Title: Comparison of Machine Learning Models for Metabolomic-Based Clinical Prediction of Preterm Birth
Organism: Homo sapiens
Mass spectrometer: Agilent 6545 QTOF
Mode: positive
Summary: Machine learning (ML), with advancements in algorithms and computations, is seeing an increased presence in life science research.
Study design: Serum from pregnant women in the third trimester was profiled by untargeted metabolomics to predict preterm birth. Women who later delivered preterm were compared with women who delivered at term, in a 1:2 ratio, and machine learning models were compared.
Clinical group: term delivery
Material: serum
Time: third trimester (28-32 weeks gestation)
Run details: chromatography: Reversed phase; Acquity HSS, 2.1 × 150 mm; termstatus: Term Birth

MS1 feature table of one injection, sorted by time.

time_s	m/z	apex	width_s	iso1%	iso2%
462	333.225	9.2e2	4	-	-
462	289.140	2.6e3	4	-	-
462	89.507	2.4e3	121	-	-
462	469.268	1.6e3	11	26	-
462	425.242	1.4e3	12	-	-
462	186.091	1.3e3	7	-	-
462	229.199	9.7e2	9	-	-
462	557.320	9.2e2	10	-	-
463	343.294	2.2e3	3	23	-
463	181.122	1.4e3	5	-	-
463	285.257	6.4e3	3	18	-
463	203.104	2.1e3	4	17	-
463	395.202	1.2e3	8	-	-
463	411.198	1.0e3	5	-	-
464	279.156	2.1e3	8	-	-
464	519.291	1.4e3	4	36	-
464	383.166	1.2e3	6	24	-
464	288.645	1.1e3	4	-	-
464	268.188	2.5e3	8	-	-
464	297.130	1.7e3	4	-	-
464	263.124	8.7e2	8	-	-
464	304.283	3.1e3	3	18	-
464	231.062	1.2e3	4	-	-
465	407.203	6.9e3	7	-	-
465	471.218	1.4e3	4	20	-
465	383.202	9.5e2	15	-	-
465	423.197	5.1e3	4	18	-
465	333.164	2.2e3	4	20	-
465	365.192	1.3e3	4	23	-
465	184.590	2.5e3	4	25	-
465	208.134	2.4e3	4	13	-
465	281.172	2.1e3	5	-	-
465	164.077	1.7e3	3	-	-
465	327.147	9.9e2	4	-	-
465	180.102	9.5e2	4	-	-
466	302.268	4.4e3	4	23	-
466	329.194	1.3e3	4	-	-
467	347.145	1.1e3	4	-	-
467	255.167	2.6e3	4	15	-
467	68.993	2.1e3	102	-	-
467	363.212	9.3e2	7	-	-
468	356.278	1.0e3	3	-	-
469	147.030	1.1e3	127	-	-
469	172.170	2.2e3	4	12	-
469	235.130	1.9e3	13	15	-
469	313.161	2.5e3	4	-	-
469	283.151	1.9e3	9	16	-
469	283.093	1.6e3	4	-	-
470	405.186	1.5e3	3	19	-
470	214.252	8.6e2	8	-	-
471	304.283	3.4e3	4	17	-
471	253.176	1.6e3	4	-	-
471	391.208	1.3e3	6	25	-
471	209.114	1.3e3	9	-	-
471	250.114	3.1e3	4	23	-
471	180.136	3.1e3	4	-	-
471	623.390	3.1e3	11	28	-
471	461.272	1.6e3	5	-	-
471	667.418	1.5e3	12	35	-
471	623.879	1.3e3	9	-	-
471	580.367	1.2e3	11	-	-
471	369.225	1.1e3	7	29	-
471	119.067	9.3e2	4	-	-
472	393.187	2.6e3	4	19	-
472	251.124	2.3e3	6	14	-
472	247.166	1.9e3	4	17	-
472	443.262	1.7e3	3	32	-
472	293.135	9.1e2	8	-	-
472	257.174	8.8e2	5	-	-
472	598.887	8.5e2	10	74	-
472	389.228	8.8e2	8	-	-
472	411.198	5.6e3	3	17	-
472	579.853	2.0e3	10	-	-
473	381.187	4.0e3	4	18	-
473	486.361	1.4e3	12	27	-
473	645.391	1.2e3	11	71	-
473	200.164	1.1e3	4	-	-
473	377.192	1.1e3	4	-	-
473	214.085	9.6e2	4	-	-
473	524.334	9.2e2	11	-	-
473	557.338	4.5e3	10	21	-
473	601.365	2.9e3	9	54	-
473	397.181	1.4e3	4	-	-
473	502.321	1.0e3	11	-	-
473	579.364	5.3e3	11	-	-
473	442.335	1.7e3	11	24	-
473	554.860	1.4e3	10	57	-
473	576.874	1.1e3	11	63	-
473	530.387	1.0e3	13	-	-
473	546.347	9.4e2	8	54	-
474	535.827	2.8e3	10	13	-
474	398.310	1.2e3	11	-	-
474	219.148	3.3e3	3	14	-
474	241.131	3.5e3	4	17	-
474	532.848	1.7e3	10	19	-
474	510.835	1.5e3	10	61	-
474	360.242	1.2e3	9	-	-
474	583.253	9.2e2	4	42	-
474	61.007	8.9e2	75	-	-
475	322.200	2.0e3	4	22	-
475	295.150	1.9e3	6	22	-
475	488.822	1.7e3	9	-	-
475	513.312	5.8e3	10	52	-
475	491.801	3.0e3	11	-	-
475	557.840	2.5e3	9	-	-
475	357.166	1.7e3	4	20	-
475	226.120	1.4e3	4	-	-
475	480.307	1.3e3	11	51	-
475	533.349	9.0e2	11	-	-
476	204.138	1.0e3	4	-	-
476	489.323	8.7e2	12	-	-
476	469.286	5.8e3	11	50	-
476	315.213	4.3e3	5	16	-
476	238.179	1.7e3	4	-	-
476	466.808	1.5e3	12	-	-
477	633.253	2.7e3	3	31	-
477	309.166	1.6e3	5	-	-
477	447.775	2.4e3	11	-	-
477	129.001	2.2e3	4	-	-
477	158.519	1.5e3	4	-	-
477	459.067	1.3e3	4	32	-
477	458.295	1.1e3	11	49	-
477	328.150	1.1e3	3	-	-
477	319.989	9.0e2	3	-	-
477	258.534	6.8e3	3	28	-
477	238.020	6.6e3	3	27	-
477	150.016	4.4e3	4	-	-
477	347.040	3.1e3	2	37	-
477	150.513	1.7e3	4	-	-
477	180.011	1.5e3	4	22	-
477	162.038	1.4e3	4	36	-
477	236.073	1.2e3	5	-	-
477	175.024	9.2e2	4	-	-
477	125.005	8.6e2	4	-	-
478	180.963	3.1e3	4	-	-
478	178.013	3.1e3	4	21	-
478	179.014	2.9e3	4	36	-
478	219.047	4.5e3	4	13	-
478	302.999	3.3e3	4	15	-
478	171.026	1.0e3	4	-	-
478	436.281	9.2e2	12	65	-
478	224.073	4.6e3	4	11	-
478	249.109	1.5e3	4	-	-
479	425.260	4.5e3	10	-	-
479	212.087	2.0e3	4	30	-
479	444.795	1.3e3	12	46	-
479	470.289	8.9e2	14	-	-
479	385.221	5.9e3	4	18	-
479	250.060	5.0e3	4	13	27
479	286.273	2.1e3	4	19	-
479	402.247	1.3e3	4	-	-
479	564.328	9.5e2	12	-	-
479	292.187	1.4e3	4	-	-
480	172.169	4.2e3	4	11	-
480	289.176	1.3e3	5	23	-
480	827.531	1.1e3	10	-	-
480	425.762	1.8e3	11	-	-
480	403.749	1.1e3	12	-	-
480	249.205	9.2e2	5	-	-
481	294.203	1.4e3	4	-	-
481	422.782	9.8e2	10	61	-
481	205.120	1.5e3	4	-	-
481	299.122	9.2e2	5	-	-
481	379.171	9.1e2	7	-	-
481	160.956	8.7e2	85	-	-
481	783.505	1.2e3	11	41	-
482	255.158	3.8e3	4	15	-
482	413.135	9.8e2	9	-	-
482	167.570	9.1e2	3	-	-
482	471.218	9.0e2	3	-	-
482	542.315	1.1e3	11	-	-
482	128.951	2.4e3	124	-	-
483	381.233	1.6e3	10	49	-
483	498.289	1.3e3	12	40	-
483	520.302	1.2e3	11	-	-
483	739.479	1.3e3	11	-	-
483	369.187	9.6e2	6	-	-
484	225.148	1.3e3	4	-	-
484	247.129	2.3e3	5	13	-
484	476.276	1.2e3	12	-	-
485	358.294	6.1e3	4	23	-
485	695.453	1.2e3	10	-	-
485	223.130	9.9e2	6	-	-
485	249.145	3.5e3	10	-	-
485	332.182	2.1e3	4	-	-
485	261.109	1.2e3	4	-	-
485	339.176	1.1e3	15	-	-
485	251.161	1.1e3	9	-	-
486	345.202	2.4e3	9	-	-
486	397.182	2.1e3	7	18	-
486	275.184	1.9e3	4	14	-
486	289.140	3.2e3	3	13	-
486	461.270	1.9e3	8	-	-
486	397.218	1.3e3	4	25	-
486	454.263	1.2e3	12	-	-
486	421.181	1.2e3	4	-	-
486	323.181	9.9e2	14	-	-
486	391.208	4.2e3	3	21	-
486	325.161	2.4e3	4	19	-
486	391.283	1.7e3	3	23	-
